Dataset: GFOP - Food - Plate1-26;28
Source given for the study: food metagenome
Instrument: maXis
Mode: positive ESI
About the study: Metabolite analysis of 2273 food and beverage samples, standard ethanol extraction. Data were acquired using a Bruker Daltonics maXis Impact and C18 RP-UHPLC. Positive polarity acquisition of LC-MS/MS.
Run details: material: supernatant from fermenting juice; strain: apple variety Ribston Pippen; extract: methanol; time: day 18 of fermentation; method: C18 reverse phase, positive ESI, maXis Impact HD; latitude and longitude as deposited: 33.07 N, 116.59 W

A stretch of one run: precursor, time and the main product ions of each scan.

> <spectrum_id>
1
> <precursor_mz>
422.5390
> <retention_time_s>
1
"mz","Rel. Int."
"297.986","14"
"167.023","50"
"149.012","100"
"131.003","77"
"119.004","10"
"112.991","11"

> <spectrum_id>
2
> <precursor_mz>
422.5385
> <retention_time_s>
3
"mz","Rel. Int."
"393.967","15"
"351.970","9"
"205.026","9"
"167.022","63"
"149.012","100"
"131.001","79"
"116.984","11"
"112.990","18"
"98.975","19"

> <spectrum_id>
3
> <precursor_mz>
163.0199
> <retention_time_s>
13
"mz","Rel. Int."
"152.047","17"
"151.045","55"
"135.032","19"
"134.036","29"
"133.034","100"
"131.019","11"
"123.031","20"
"123.015","18"
"122.035","20"
"121.034","71"
"115.022","31"
"105.021","23"
"105.004","26"
"104.024","12"
"103.024","82"
"86.993","21"
"85.014","37"
"84.961","11"

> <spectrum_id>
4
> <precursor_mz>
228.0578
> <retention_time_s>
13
"mz","Rel. Int."
"220.982","31"
"192.986","46"
"190.990","24"
"190.010","16"
"189.008","27"
"170.996","15"
"165.991","12"
"164.991","100"
"163.994","44"
"162.992","70"
"155.005","24"
"153.008","17"
"146.980","16"
"144.983","25"
"136.996","16"
"134.997","12"
"128.970","30"
"84.961","13"

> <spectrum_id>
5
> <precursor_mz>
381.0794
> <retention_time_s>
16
"mz","Rel. Int."
"381.079","49"
"333.032","7"
"289.025","5"
"277.081","6"
"248.894","10"
"223.056","5"
"202.927","7"
"202.061","100"
"194.072","15"
"193.054","13"
"175.047","6"
"171.044","6"
"168.951","5"
"166.950","25"
"164.936","17"
"163.044","8"
"156.034","6"

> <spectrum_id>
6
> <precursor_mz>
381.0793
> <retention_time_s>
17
"mz","Rel. Int."
"381.078","5"
"202.059","100"
"194.070","11"
"193.054","9"
"171.041","7"
"156.036","7"

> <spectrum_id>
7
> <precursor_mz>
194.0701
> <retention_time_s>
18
"mz","Rel. Int."
"175.045","46"
"161.028","48"
"157.033","47"
"151.044","13"
"145.035","40"
"143.019","29"
"139.024","31"
"137.029","40"
"133.034","41"
"131.019","36"
"120.022","23"
"119.019","100"
"115.025","19"
"113.008","17"
"112.036","14"
"103.029","15"
"101.008","62"
"83.048","13"

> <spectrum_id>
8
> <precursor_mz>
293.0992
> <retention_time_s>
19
"mz","Rel. Int."
"239.042","12"
"202.060","100"
"193.054","18"
"184.050","6"
"171.041","17"
"165.042","13"
"162.037","5"
"156.036","23"
"150.036","9"
"148.039","5"
"147.032","9"
"141.031","8"
"138.036","20"
"129.031","33"
"120.026","14"
"119.019","6"
"111.019","8"
"98.976","7"

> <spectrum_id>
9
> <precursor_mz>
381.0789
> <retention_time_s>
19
"mz","Rel. Int."
"381.080","10"
"239.043","5"
"223.067","5"
"202.059","100"
"194.068","22"
"193.054","12"
"171.042","6"
"165.041","5"
"163.046","5"
"156.036","11"
"138.035","6"
"129.031","5"

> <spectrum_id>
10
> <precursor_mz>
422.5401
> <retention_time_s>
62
"mz","Rel. Int."
"415.971","15"
"237.032","19"
"234.067","33"
"185.037","15"
"167.023","48"
"149.012","100"
"136.074","48"
"131.002","70"
"120.080","17"

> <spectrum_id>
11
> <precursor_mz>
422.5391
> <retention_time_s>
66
"mz","Rel. Int."
"254.096","15"
"239.039","13"
"237.030","23"
"206.068","11"
"167.020","46"
"149.011","100"
"136.074","29"
"131.001","78"
"100.992","12"

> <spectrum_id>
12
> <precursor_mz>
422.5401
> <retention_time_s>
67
"mz","Rel. Int."
"249.161","20"
"241.005","18"
"185.033","22"
"167.022","64"
"149.012","100"
"148.049","19"
"136.077","74"
"131.000","67"
"98.976","20"
